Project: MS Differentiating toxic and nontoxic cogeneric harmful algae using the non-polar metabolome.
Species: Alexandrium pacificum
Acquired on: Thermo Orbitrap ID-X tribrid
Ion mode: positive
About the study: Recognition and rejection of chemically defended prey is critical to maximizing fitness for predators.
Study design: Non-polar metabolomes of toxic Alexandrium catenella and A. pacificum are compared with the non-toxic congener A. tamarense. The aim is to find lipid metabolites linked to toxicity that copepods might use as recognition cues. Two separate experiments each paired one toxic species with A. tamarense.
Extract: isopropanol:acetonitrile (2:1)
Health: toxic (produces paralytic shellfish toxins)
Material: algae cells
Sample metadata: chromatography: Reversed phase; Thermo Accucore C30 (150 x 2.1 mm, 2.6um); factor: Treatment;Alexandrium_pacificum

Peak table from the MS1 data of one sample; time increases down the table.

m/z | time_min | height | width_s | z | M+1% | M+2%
498.270 | 0.86 | 5.4e5 | 13 | - | - | -
426.212 | 0.86 | 5.3e5 | 5 | - | - | -
386.217 | 0.87 | 3.3e6 | 6 | 1 | 27 | -
327.180 | 0.87 | 3.0e6 | 6 | 1 | 18 | -
348.238 | 0.87 | 2.8e6 | 4 | - | - | -
446.238 | 0.87 | 2.4e6 | 8 | - | - | -
356.207 | 0.87 | 2.0e6 | 7 | - | - | -
371.206 | 0.87 | 1.7e6 | 7 | - | - | -
472.254 | 0.87 | 1.6e6 | 10 | 1 | 35 | -
560.343 | 0.87 | 1.5e6 | 17 | - | - | -
385.222 | 0.87 | 1.2e6 | 11 | - | - | -
546.291 | 0.87 | 1.1e6 | 10 | - | - | -
488.249 | 0.87 | 1.1e6 | 8 | - | - | -
560.306 | 0.87 | 1.0e6 | 14 | - | - | -
489.269 | 0.87 | 7.8e5 | 3 | - | - | -
351.180 | 0.87 | 7.4e5 | 9 | - | - | -
401.217 | 0.87 | 7.1e5 | 7 | - | - | -
456.223 | 0.87 | 6.3e5 | 5 | - | - | -
337.165 | 0.87 | 6.1e5 | 7 | - | - | -
544.275 | 0.87 | 6.0e5 | 11 | - | - | -
450.306 | 0.87 | 5.9e5 | 12 | - | - | -
414.249 | 0.88 | 2.8e6 | 13 | - | - | -
213.149 | 0.88 | 2.7e6 | 4 | - | - | -
195.138 | 0.88 | 2.4e6 | 6 | - | - | -
251.164 | 0.88 | 2.3e6 | 6 | - | - | -
334.222 | 0.88 | 2.2e6 | 6 | - | - | -
370.222 | 0.88 | 2.1e6 | 9 | - | - | -
420.259 | 0.88 | 2.1e6 | 14 | 1 | 25 | -
434.238 | 0.88 | 1.9e6 | 8 | - | - | -
518.296 | 0.88 | 1.8e6 | 13 | - | - | -
384.238 | 0.88 | 1.8e6 | 10 | - | - | -
295.154 | 0.88 | 1.5e6 | 8 | - | - | -
279.159 | 0.88 | 1.3e6 | 8 | - | - | -
412.233 | 0.88 | 1.2e6 | 7 | - | - | -
398.217 | 0.88 | 1.1e6 | 7 | - | - | -
207.138 | 0.88 | 1.1e6 | 7 | - | - | -
397.222 | 0.88 | 1.0e6 | 7 | - | - | -
534.291 | 0.88 | 1.0e6 | 11 | - | - | -
406.280 | 0.88 | 9.9e5 | 13 | - | - | -
387.257 | 0.88 | 9.2e5 | 12 | - | - | -
337.201 | 0.88 | 8.1e5 | 13 | - | - | -
508.312 | 0.88 | 6.9e5 | 10 | - | - | -
588.301 | 0.88 | 6.8e5 | 8 | - | - | -
528.280 | 0.88 | 6.5e5 | 12 | - | - | -
572.306 | 0.88 | 6.3e5 | 14 | - | - | -
415.233 | 0.88 | 6.2e5 | 7 | - | - | -
379.212 | 0.88 | 6.1e5 | 6 | - | - | -
191.143 | 0.88 | 5.7e5 | 9 | - | - | -
634.343 | 0.88 | 5.3e5 | 10 | - | - | -
328.212 | 0.89 | 4.2e6 | 8 | 1 | 18 | -
297.170 | 0.89 | 3.6e6 | 8 | 1 | 22 | -
342.227 | 0.89 | 3.1e6 | 7 | 1 | 24 | -
474.270 | 0.89 | 2.9e6 | 12 | 1 | 25 | -
325.201 | 0.89 | 2.2e6 | 14 | - | - | -
343.212 | 0.89 | 1.6e6 | 8 | - | - | -
323.185 | 0.89 | 1.5e6 | 10 | - | - | -
243.159 | 0.89 | 1.2e6 | 6 | - | - | -
225.149 | 0.89 | 1.2e6 | 6 | - | - | -
478.301 | 0.89 | 1.1e6 | 14 | - | - | -
258.206 | 0.89 | 1.1e6 | 3 | - | - | -
445.263 | 0.89 | 9.3e5 | 10 | - | - | -
340.212 | 0.89 | 8.0e5 | 8 | - | - | -
558.291 | 0.89 | 7.5e5 | 11 | - | - | -
345.246 | 0.89 | 7.5e5 | 9 | - | - | -
173.448 | 0.89 | 7.3e5 | 15 | - | - | -
363.220 | 0.89 | 6.8e5 | 12 | - | - | -
435.278 | 0.89 | 5.9e5 | 10 | - | - | -
441.248 | 0.89 | 5.7e5 | 14 | - | - | -
368.243 | 0.89 | 5.3e5 | 10 | - | - | -
506.296 | 0.90 | 1.4e6 | 12 | - | - | -
492.280 | 0.90 | 1.2e6 | 13 | - | - | -
312.217 | 0.90 | 8.2e5 | 4 | - | - | -
522.291 | 0.90 | 6.8e5 | 10 | - | - | -
395.206 | 0.90 | 6.5e5 | 12 | - | - | -
508.275 | 0.90 | 5.8e5 | 4 | - | - | -
409.221 | 0.90 | 5.5e5 | 6 | - | - | -
233.154 | 0.91 | 2.1e6 | 4 | - | - | -
171.149 | 0.91 | 1.0e6 | 3 | - | - | -
369.190 | 0.91 | 9.5e5 | 2 | - | - | -
277.180 | 0.91 | 6.6e5 | 11 | - | - | -
578.353 | 0.91 | 5.8e5 | 10 | - | - | -
305.175 | 0.91 | 5.5e5 | 8 | - | - | -
420.296 | 0.91 | 5.4e5 | 11 | - | - | -
285.170 | 0.92 | 3.9e6 | 4 | 1 | 15 | -
490.301 | 0.92 | 3.0e6 | 13 | 1 | 33 | -
370.259 | 0.92 | 2.4e6 | 10 | 1 | 28 | -
356.243 | 0.92 | 2.2e6 | 9 | 1 | 23 | -
209.154 | 0.92 | 2.1e6 | 6 | - | - | -
384.274 | 0.92 | 2.0e6 | 12 | - | - | -
281.175 | 0.92 | 1.9e6 | 9 | - | - | -
355.212 | 0.92 | 1.6e6 | 10 | - | - | -
544.312 | 0.92 | 1.4e6 | 10 | - | - | -
353.196 | 0.92 | 1.3e6 | 9 | - | - | -
574.322 | 0.92 | 1.3e6 | 10 | - | - | -
247.169 | 0.92 | 1.1e6 | 8 | - | - | -
357.227 | 0.92 | 1.1e6 | 7 | - | - | -
426.249 | 0.92 | 9.7e5 | 10 | - | - | -
307.190 | 0.92 | 8.0e5 | 15 | - | - | -
454.280 | 0.92 | 7.2e5 | 14 | - | - | -
600.338 | 0.92 | 6.9e5 | 14 | - | - | -
354.228 | 0.92 | 6.4e5 | 6 | - | - | -
564.338 | 0.92 | 6.3e5 | 14 | - | - | -
157.086 | 0.92 | 5.9e5 | 7 | - | - | -
321.206 | 0.92 | 5.9e5 | 13 | - | - | -
372.274 | 0.93 | 3.4e6 | 14 | 1 | 25 | -
444.259 | 0.93 | 3.2e6 | 12 | - | - | -
458.275 | 0.93 | 3.2e6 | 12 | 1 | 24 | -
418.280 | 0.93 | 2.6e6 | 17 | 1 | 23 | -
488.285 | 0.93 | 2.6e6 | 13 | 1 | 33 | -
227.164 | 0.93 | 2.5e6 | 4 | - | - | -
532.312 | 0.93 | 2.3e6 | 14 | - | - | -
500.322 | 0.93 | 2.1e6 | 19 | - | - | -
434.275 | 0.93 | 1.7e6 | 12 | - | - | -
500.285 | 0.93 | 1.6e6 | 13 | - | - | -
456.259 | 0.93 | 1.5e6 | 10 | - | - | -
486.270 | 0.93 | 1.5e6 | 11 | 1 | 34 | -
369.227 | 0.93 | 1.5e6 | 8 | - | - | -
313.201 | 0.93 | 1.5e6 | 14 | - | - | -
470.275 | 0.93 | 1.4e6 | 12 | - | - | -
398.254 | 0.93 | 1.4e6 | 9 | - | - | -
412.269 | 0.93 | 1.4e6 | 12 | - | - | -
332.243 | 0.93 | 1.3e6 | 8 | - | - | -
272.222 | 0.93 | 1.3e6 | 4 | - | - | -
346.259 | 0.93 | 1.3e6 | 9 | - | - | -
353.232 | 0.93 | 1.2e6 | 11 | - | - | -
484.290 | 0.93 | 1.1e6 | 12 | - | - | -
464.285 | 0.93 | 1.1e6 | 12 | - | - | -
381.227 | 0.93 | 1.0e6 | 12 | - | - | -
618.348 | 0.93 | 9.7e5 | 11 | - | - | -
326.233 | 0.93 | 9.3e5 | 7 | - | - | -
411.238 | 0.93 | 9.0e5 | 9 | - | - | -
477.289 | 0.93 | 8.6e5 | 10 | - | - | -
221.154 | 0.93 | 7.5e5 | 10 | - | - | -
542.296 | 0.93 | 7.3e5 | 11 | - | - | -
536.307 | 0.93 | 6.8e5 | 12 | - | - | -
550.322 | 0.93 | 6.6e5 | 12 | - | - | -
387.238 | 0.93 | 6.5e5 | 6 | - | - | -
592.333 | 0.93 | 6.3e5 | 17 | - | - | -
512.285 | 0.93 | 6.0e5 | 11 | - | - | -
519.299 | 0.93 | 5.9e5 | 9 | - | - | -
494.296 | 0.93 | 5.5e5 | 7 | - | - | -
316.248 | 0.94 | 3.7e6 | 4 | 1 | 21 | -
271.190 | 0.94 | 3.1e6 | 4 | 1 | 15 | -
428.264 | 0.94 | 2.6e6 | 13 | 1 | 27 | -
253.180 | 0.94 | 2.0e6 | 8 | - | - | -
530.296 | 0.94 | 1.7e6 | 13 | 1 | 30 | -
514.301 | 0.94 | 1.4e6 | 15 | - | - | -
288.217 | 0.94 | 1.4e6 | 4 | - | - | -
380.228 | 0.94 | 1.3e6 | 4 | - | - | -
528.317 | 0.94 | 1.3e6 | 14 | 1 | 34 | -
534.327 | 0.94 | 1.2e6 | 15 | 1 | 31 | -
630.348 | 0.94 | 6.8e5 | 12 | - | - | -
590.317 | 0.94 | 6.3e5 | 12 | - | - | -
301.201 | 0.94 | 5.8e5 | 5 | - | - | -
546.327 | 0.95 | 1.7e6 | 15 | - | - | -
558.327 | 0.95 | 1.2e6 | 12 | 1 | 37 | -
548.343 | 0.95 | 9.4e5 | 15 | - | - | -
586.322 | 0.95 | 7.6e5 | 17 | - | - | -
616.333 | 0.95 | 6.3e5 | 14 | - | - | -
468.259 | 0.95 | 5.5e5 | 9 | - | - | -
400.269 | 0.96 | 4.1e6 | 10 | 1 | 21 | -
295.190 | 0.96 | 1.6e6 | 12 | - | - | -
462.306 | 0.96 | 1.5e6 | 13 | - | - | -
360.274 | 0.96 | 1.2e6 | 8 | - | - | -
257.175 | 0.96 | 1.2e6 | 6 | - | - | -
553.262 | 0.96 | 1.2e6 | 3 | - | - | -
367.212 | 0.96 | 1.0e6 | 14 | - | - | -
239.164 | 0.96 | 9.9e5 | 8 | - | - | -
498.306 | 0.96 | 9.4e5 | 14 | - | - | -
399.238 | 0.96 | 9.3e5 | 15 | - | - | -
556.312 | 0.96 | 8.2e5 | 13 | - | - | -
604.333 | 0.96 | 8.1e5 | 14 | - | - | -
440.301 | 0.96 | 8.1e5 | 15 | - | - | -
440.264 | 0.96 | 7.0e5 | 12 | - | - | -
570.327 | 0.96 | 7.0e5 | 16 | - | - | -
531.280 | 0.96 | 6.5e5 | 3 | - | - | -
365.196 | 0.96 | 5.6e5 | 8 | - | - | -
358.259 | 0.96 | 3.3e6 | 13 | 1 | 23 | -
472.290 | 0.96 | 3.0e6 | 12 | 1 | 28 | -
408.259 | 0.96 | 2.9e6 | 4 | - | - | -
502.301 | 0.96 | 2.6e6 | 12 | 1 | 29 | -
414.285 | 0.96 | 2.6e6 | 19 | 1 | 26 | -
327.217 | 0.96 | 2.0e6 | 12 | - | - | -
390.285 | 0.96 | 1.7e6 | 9 | - | - | -
265.180 | 0.96 | 1.6e6 | 8 | - | - | -
398.290 | 0.96 | 1.6e6 | 13 | - | - | -
279.195 | 0.96 | 1.4e6 | 9 | - | - | -
562.322 | 0.96 | 1.3e6 | 13 | - | - | -
362.254 | 0.96 | 1.3e6 | 10 | - | - | -
309.206 | 0.96 | 1.1e6 | 19 | - | - | -
426.285 | 0.96 | 1.1e6 | 11 | - | - | -
376.269 | 0.96 | 1.1e6 | 9 | - | - | -
263.164 | 0.96 | 1.0e6 | 10 | - | - | -
302.233 | 0.96 | 9.4e5 | 10 | - | - | -
476.322 | 0.96 | 8.3e5 | 17 | - | - | -
520.348 | 0.96 | 6.1e5 | 15 | - | - | -
486.306 | 0.97 | 3.2e6 | 9 | - | - | -
576.338 | 0.97 | 2.8e6 | 5 | 1 | 31 | -
416.301 | 0.97 | 2.6e6 | 23 | 1 | 30 | -
476.285 | 0.97 | 2.5e6 | 14 | - | - | -
442.280 | 0.97 | 2.4e6 | 14 | 1 | 26 | -
329.196 | 0.97 | 1.6e6 | 4 | - | - | -
685.444 | 0.97 | 1.5e6 | 3 | 1 | 48 | 29
532.348 | 0.97 | 1.1e6 | 24 | - | - | -
492.317 | 0.97 | 7.7e5 | 12 | - | - | -
618.385 | 0.97 | 7.3e5 | 23 | - | - | -
672.395 | 0.97 | 5.6e5 | 11 | - | - | -
241.180 | 0.98 | 4.2e6 | 4 | 1 | 16 | -
474.306 | 0.98 | 2.9e6 | 14 | 1 | 32 | -
516.317 | 0.98 | 2.7e6 | 13 | 1 | 27 | -
448.290 | 0.98 | 2.3e6 | 10 | 1 | 20 | -
502.337 | 0.98 | 2.1e6 | 19 | 1 | 29 | -
588.374 | 0.98 | 1.9e6 | 5 | 1 | 27 | -
456.296 | 0.98 | 1.9e6 | 13 | 1 | 24 | -
520.312 | 0.98 | 1.2e6 | 13 | - | - | -
590.353 | 0.98 | 1.0e6 | 19 | 1 | 32 | -
604.369 | 0.98 | 9.8e5 | 21 | - | - | -
1049.771 | 0.98 | 8.4e5 | 3 | - | - | -
573.411 | 0.98 | 7.9e5 | 3 | - | - | -
630.385 | 0.98 | 7.7e5 | 19 | - | - | -
510.342 | 0.98 | 7.7e5 | 2 | - | - | -
667.433 | 0.98 | 5.9e5 | 2 | - | - | -
644.364 | 0.98 | 5.6e5 | 13 | - | - | -
606.348 | 0.98 | 5.5e5 | 18 | - | - | -
286.238 | 0.99 | 3.2e6 | 4 | 1 | 17 | -
339.217 | 0.99 | 1.7e6 | 10 | 1 | 25 | -
506.332 | 0.99 | 1.1e6 | 12 | - | - | -
445.299 | 0.99 | 9.2e5 | 14 | - | - | -
512.322 | 0.99 | 8.1e5 | 15 | - | - | -
385.278 | 0.99 | 6.5e5 | 9 | - | - | -
620.364 | 0.99 | 6.5e5 | 17 | - | - | -
533.315 | 0.99 | 5.8e5 | 14 | - | - | -
434.311 | 1.00 | 6.1e5 | 14 | - | - | -
404.301 | 1.00 | 5.5e5 | 24 | - | - | -
504.317 | 1.01 | 2.2e6 | 17 | 1 | 34 | -
572.343 | 1.01 | 1.3e6 | 15 | 1 | 35 | -
576.374 | 1.01 | 7.3e5 | 15 | - | - | -
526.301 | 1.01 | 6.9e5 | 12 | - | - | -
584.343 | 1.01 | 5.5e5 | 13 | - | - | -
428.301 | 1.02 | 2.5e6 | 19 | - | - | -
530.332 | 1.02 | 2.1e6 | 12 | 1 | 30 | -
544.348 | 1.02 | 1.6e6 | 19 | - | - | -
460.327 | 1.02 | 1.6e6 | 23 | 1 | 27 | -
484.327 | 1.02 | 1.5e6 | 18 | - | - | -
574.359 | 1.02 | 1.4e6 | 18 | 1 | 30 | -
235.169 | 1.02 | 1.4e6 | 8 | - | - | -
542.332 | 1.02 | 1.1e6 | 20 | 1 | 33 | -
586.359 | 1.02 | 9.9e5 | 13 | - | - | -
367.248 | 1.02 | 9.0e5 | 10 | - | - | -
489.325 | 1.02 | 8.8e5 | 16 | - | - | -
614.353 | 1.02 | 8.1e5 | 15 | - | - | -
632.364 | 1.02 | 7.9e5 | 14 | - | - | -
487.310 | 1.02 | 7.2e5 | 12 | - | - | -
261.185 | 1.02 | 7.2e5 | 7 | - | - | -
628.369 | 1.02 | 6.2e5 | 13 | - | - | -
658.380 | 1.02 | 5.6e5 | 15 | - | - | -
686.411 | 1.02 | 5.4e5 | 10 | - | - | -
660.395 | 1.02 | 5.3e5 | 16 | - | - | -
341.232 | 1.03 | 3.5e6 | 4 | 1 | 17 | -
402.285 | 1.03 | 2.7e6 | 20 | 1 | 21 | -
458.311 | 1.03 | 2.3e6 | 20 | 1 | 29 | -
486.343 | 1.03 | 1.8e6 | 29 | - | - | -
412.306 | 1.03 | 1.5e6 | 9 | 1 | 27 | -
470.311 | 1.03 | 1.5e6 | 13 | - | - | -
588.338 | 1.03 | 1.1e6 | 18 | - | - | -
602.353 | 1.03 | 1.0e6 | 13 | - | - | -
602.390 | 1.03 | 9.0e5 | 29 | - | - | -
498.343 | 1.03 | 8.6e5 | 30 | - | - | -
572.379 | 1.03 | 7.9e5 | 32 | - | - | -
646.380 | 1.03 | 7.2e5 | 15 | - | - | -
501.325 | 1.03 | 6.9e5 | 12 | - | - | -
561.346 | 1.03 | 5.7e5 | 15 | - | - | -
390.249 | 1.04 | 3.9e6 | 16 | 1 | 22 | -
514.337 | 1.04 | 1.5e6 | 21 | - | - | -
293.211 | 1.04 | 9.3e5 | 12 | - | - | -
526.337 | 1.04 | 7.5e5 | 20 | - | - | -
519.336 | 1.04 | 7.5e5 | 12 | - | - | -
644.400 | 1.04 | 6.9e5 | 28 | - | - | -
965.713 | 1.04 | 6.7e5 | 2 | - | - | -
468.296 | 1.04 | 6.6e5 | 14 | - | - | -
397.258 | 1.04 | 5.7e5 | 17 | - | - | -
649.467 | 1.05 | 6.8e5 | 3 | - | - | -
237.185 | 1.07 | 3.5e6 | 5 | 1 | 17 | -
255.196 | 1.07 | 3.4e6 | 4 | 1 | 20 | -
300.253 | 1.07 | 3.4e6 | 4 | 1 | 22 | -
518.332 | 1.07 | 1.9e6 | 15 | - | - | -
546.364 | 1.07 | 1.5e6 | 9 | - | - | -
488.358 | 1.07 | 1.2e6 | 32 | 1 | 33 | -
355.248 | 1.07 | 8.4e5 | 14 | - | - | -
594.364 | 1.07 | 7.2e5 | 6 | - | - | -
342.300 | 1.07 | 6.7e5 | 7 | - | - | -
421.317 | 1.08 | 3.9e6 | 3 | 1 | 23 | -
446.311 | 1.08 | 3.2e6 | 6 | 1 | 27 | -
376.259 | 1.08 | 3.1e6 | 3 | 1 | 24 | -
383.243 | 1.08 | 1.5e6 | 8 | 1 | 25 | -
351.217 | 1.08 | 1.5e6 | 4 | 1 | 19 | -
616.369 | 1.08 | 9.2e5 | 21 | - | - | -
560.379 | 1.08 | 8.1e5 | 31 | - | - | -
600.374 | 1.08 | 8.0e5 | 20 | - | - | -
362.290 | 1.08 | 6.0e5 | 4 | - | - | -
611.347 | 1.08 | 5.4e5 | 3 | - | - | -
277.143 | 1.08 | 1.8e6 | 3 | - | - | -
340.212 | 1.08 | 1.6e6 | 3 | - | - | -
402.321 | 1.08 | 1.6e6 | 5 | 1 | 23 | -
374.290 | 1.08 | 1.5e6 | 13 | 1 | 25 | -
558.364 | 1.08 | 1.4e6 | 20 | - | - | -
562.359 | 1.08 | 1.0e6 | 22 | - | - | -
556.348 | 1.08 | 8.2e5 | 18 | - | - | -
608.329 | 1.08 | 7.6e5 | 3 | - | - | -
401.253 | 1.08 | 6.6e5 | 7 | - | - | -
371.243 | 1.08 | 5.8e5 | 18 | - | - | -
662.375 | 1.08 | 5.4e5 | 14 | - | - | -
356.280 | 1.09 | 3.1e6 | 12 | 1 | 19 | -
488.322 | 1.09 | 3.1e6 | 17 | - | - | -
472.327 | 1.09 | 2.7e6 | 22 | 1 | 28 | -
311.222 | 1.09 | 1.9e6 | 13 | - | - | -
442.316 | 1.09 | 1.8e6 | 21 | 1 | 28 | -
444.332 | 1.09 | 1.7e6 | 33 | 1 | 31 | -
516.353 | 1.09 | 1.4e6 | 31 | - | - | -
267.196 | 1.09 | 1.0e6 | 11 | - | - | -
490.337 | 1.09 | 9.7e5 | 22 | - | - | -
616.405 | 1.09 | 8.4e5 | 30 | - | - | -
269.295 | 1.09 | 7.7e5 | 3 | - | - | -
614.390 | 1.09 | 6.8e5 | 31 | 1 | 43 | -
429.304 | 1.09 | 6.6e5 | 13 | - | - | -
584.379 | 1.09 | 6.3e5 | 28 | - | - | -
482.311 | 1.09 | 5.7e5 | 11 | - | - | -
634.380 | 1.09 | 5.3e5 | 21 | - | - | -
430.316 | 1.10 | 2.8e6 | 17 | 1 | 24 | -
330.264 | 1.10 | 2.7e6 | 6 | 1 | 24 | -
602.411 | 1.10 | 1.5e6 | 3 | 1 | 33 | 36
285.206 | 1.10 | 1.3e6 | 4 | - | - | -
646.437 | 1.10 | 1.3e6 | 3 | - | - | -
249.185 | 1.10 | 1.2e6 | 4 | - | - | -
388.306 | 1.10 | 8.8e5 | 24 | - | - | -
327.253 | 1.10 | 8.3e5 | 7 | - | - | -
690.463 | 1.10 | 6.8e5 | 3 | - | - | -
558.385 | 1.11 | 1.8e6 | 4 | 1 | 30 | -
399.274 | 1.11 | 5.5e5 | 9 | - | - | -
323.222 | 1.12 | 1.4e6 | 6 | - | - | -
470.332 | 1.13 | 2.3e6 | 3 | 1 | 21 | -
514.358 | 1.13 | 2.3e6 | 3 | 1 | 25 | -
426.306 | 1.13 | 1.7e6 | 4 | 1 | 19 | -
410.311 | 1.13 | 5.9e5 | 3 | - | - | -
632.400 | 1.13 | 5.7e5 | 33 | - | - | -
382.280 | 1.14 | 1.0e6 | 4 | - | - | -
1069.716 | 1.14 | 8.9e5 | 4 | 1 | 50 | -
468.332 | 1.14 | 5.9e5 | 29 | - | - | -
502.316 | 1.15 | 1.7e6 | 3 | 1 | 34 | -
530.369 | 1.15 | 1.3e6 | 34 | - | - | -
516.332 | 1.15 | 7.9e5 | 3 | - | - | -
470.348 | 1.16 | 1.9e6 | 21 | 1 | 27 | -
369.264 | 1.16 | 9.0e5 | 17 | - | - | -
570.364 | 1.16 | 7.0e5 | 19 | - | - | -
454.316 | 1.16 | 6.9e5 | 26 | - | - | -
335.219 | 1.16 | 6.4e5 | 4 | - | - | -
344.280 | 1.17 | 2.7e6 | 9 | 1 | 21 | -
316.248 | 1.17 | 1.7e6 | 4 | 1 | 25 | -
299.222 | 1.17 | 9.7e5 | 9 | - | - | -
414.321 | 1.18 | 3.1e6 | 24 | - | - | -
400.342 | 1.18 | 1.7e6 | 6 | 1 | 25 | -
244.264 | 1.18 | 6.1e5 | 4 | - | - | -
269.211 | 1.19 | 3.4e6 | 4 | 1 | 19 | -
384.311 | 1.19 | 2.5e6 | 6 | 1 | 25 | -
406.244 | 1.19 | 2.3e6 | 4 | 1 | 21 | -
387.193 | 1.19 | 1.3e6 | 3 | - | - | -
432.251 | 1.19 | 9.8e5 | 3 | - | - | -
356.316 | 1.19 | 9.6e5 | 4 | - | - | -
504.353 | 1.19 | 8.6e5 | 23 | - | - | -
503.227 | 1.19 | 7.0e5 | 3 | - | - | -
418.316 | 1.19 | 6.7e5 | 9 | - | - | -
505.225 | 1.19 | 5.9e5 | 3 | - | - | -
378.212 | 1.19 | 2.7e6 | 3 | 1 | 21 | -
251.201 | 1.19 | 2.2e6 | 4 | 1 | 19 | -
339.253 | 1.19 | 1.3e6 | 6 | 1 | 27 | -
542.369 | 1.19 | 1.1e6 | 28 | 1 | 43 | -
556.384 | 1.19 | 7.7e5 | 37 | - | - | -
432.332 | 1.19 | 6.9e5 | 14 | - | - | -
484.363 | 1.20 | 1.0e6 | 36 | - | - | -
415.325 | 1.20 | 7.5e5 | 17 | - | - | -
458.348 | 1.21 | 1.5e6 | 39 | - | - | -
440.337 | 1.21 | 1.0e6 | 25 | 1 | 31 | -
456.332 | 1.22 | 1.6e6 | 34 | - | - | -
526.374 | 1.22 | 8.0e5 | 24 | 1 | 32 | -
690.370 | 1.23 | 2.3e6 | 3 | 1 | 45 | -
337.237 | 1.23 | 1.1e6 | 8 | 1 | 23 | -
307.227 | 1.23 | 7.1e5 | 9 | - | - | -
426.321 | 1.24 | 1.1e6 | 23 | 1 | 31 | -
586.395 | 1.24 | 8.3e5 | 35 | - | - | -
265.216 | 1.24 | 7.8e5 | 14 | - | - | -
642.421 | 1.24 | 5.3e5 | 26 | - | - | -
370.295 | 1.25 | 4.1e6 | 7 | 1 | 23 | -
325.237 | 1.25 | 2.4e6 | 8 | 1 | 17 | -
500.358 | 1.25 | 1.4e6 | 39 | - | - | -
346.295 | 1.25 | 7.5e5 | 6 | - | - | -
412.342 | 1.26 | 1.6e6 | 8 | 1 | 23 | -
263.201 | 1.26 | 1.0e6 | 4 | - | - | -
281.211 | 1.26 | 6.3e5 | 10 | - | - | -
1143.640 | 1.27 | 7.6e5 | 4 | 1 | 53 | -
1138.685 | 1.27 | 6.8e5 | 3 | 1 | 55 | -
